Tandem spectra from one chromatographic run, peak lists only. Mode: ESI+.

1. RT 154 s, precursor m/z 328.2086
MZ,abundance %
70.0071,44
72.0230,9
84.0288,8
86.0447,7
149.0209,11
169.0993,39
183.1184,9
210.9410,10
229.1302,100
230.1326,9

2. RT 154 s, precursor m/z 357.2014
MZ,abundance %
83.9908,32
84.0288,30
86.0438,35
115.0420,30
129.0601,67
148.0221,30
226.0920,64
325.1239,23
334.1288,100
335.0758,22

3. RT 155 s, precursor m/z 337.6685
MZ,abundance %
70.0073,23
72.0237,18
130.0084,26
136.0350,34
143.0789,81
147.0385,65
227.0777,17
233.1035,47
244.1060,100
261.1009,17

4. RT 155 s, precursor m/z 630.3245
MZ,abundance %
129.0597,5
147.0379,15
227.0761,6
240.1105,7
244.1061,100
245.1090,14
369.1815,7
387.1904,7
391.1888,10
630.3254,26

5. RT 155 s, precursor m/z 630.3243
MZ,abundance %
129.0600,7
147.0381,18
227.0769,5
240.1101,10
244.1065,100
245.1089,16
369.1807,7
387.1929,8
391.1875,9
630.3245,25

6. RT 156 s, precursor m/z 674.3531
MZ,abundance %
147.0383,10
171.0799,3
233.1031,14
244.1059,100
245.1095,9
261.1017,11
268.1454,7
407.1847,5
504.2419,20
505.2451,6

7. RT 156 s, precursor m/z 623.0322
MZ,abundance %
393.9602,13
413.9678,11
415.9641,10
455.9815,14
475.9870,16
477.9845,31
540.0038,79
541.0057,9
558.0141,31
623.0324,100

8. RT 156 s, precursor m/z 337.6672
MZ,abundance %
70.0080,50
110.0259,60
129.0607,49
136.0349,63
143.0779,66
179.9334,41
197.9452,92
215.9581,78
233.1034,60
244.1072,100

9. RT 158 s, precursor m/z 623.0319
MZ,abundance %
393.9619,14
413.9686,11
415.9626,11
455.9812,14
475.9873,16
477.9840,31
540.0031,81
541.0078,9
558.0141,31
623.0318,100

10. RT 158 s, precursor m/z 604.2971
MZ,abundance %
136.0353,45
169.0997,44
197.0988,55
227.0776,75
233.1042,66
261.1024,100
326.1567,88
360.1800,43
489.2290,80
604.2974,64

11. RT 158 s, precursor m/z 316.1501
MZ,abundance %
70.0068,16
149.0219,16
183.0921,8
200.1218,17
213.0598,12
227.0884,7
229.1300,8
255.0863,8
272.1155,100
273.1183,13

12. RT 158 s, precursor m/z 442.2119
MZ,abundance %
86.0428,48
110.0248,83
116.0260,67
129.0600,69
183.1193,59
187.0762,57
203.0747,87
217.0558,100
244.1052,43
245.0573,43

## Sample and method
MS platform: impact HD
Preparation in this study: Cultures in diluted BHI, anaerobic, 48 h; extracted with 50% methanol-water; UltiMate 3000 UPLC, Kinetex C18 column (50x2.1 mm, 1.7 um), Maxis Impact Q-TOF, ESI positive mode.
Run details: time: 48 h; extract: 50% methanol-water; medium: diluted BHI; run type: medium control; setting: anaerobic; treatment: coffee extract
Study: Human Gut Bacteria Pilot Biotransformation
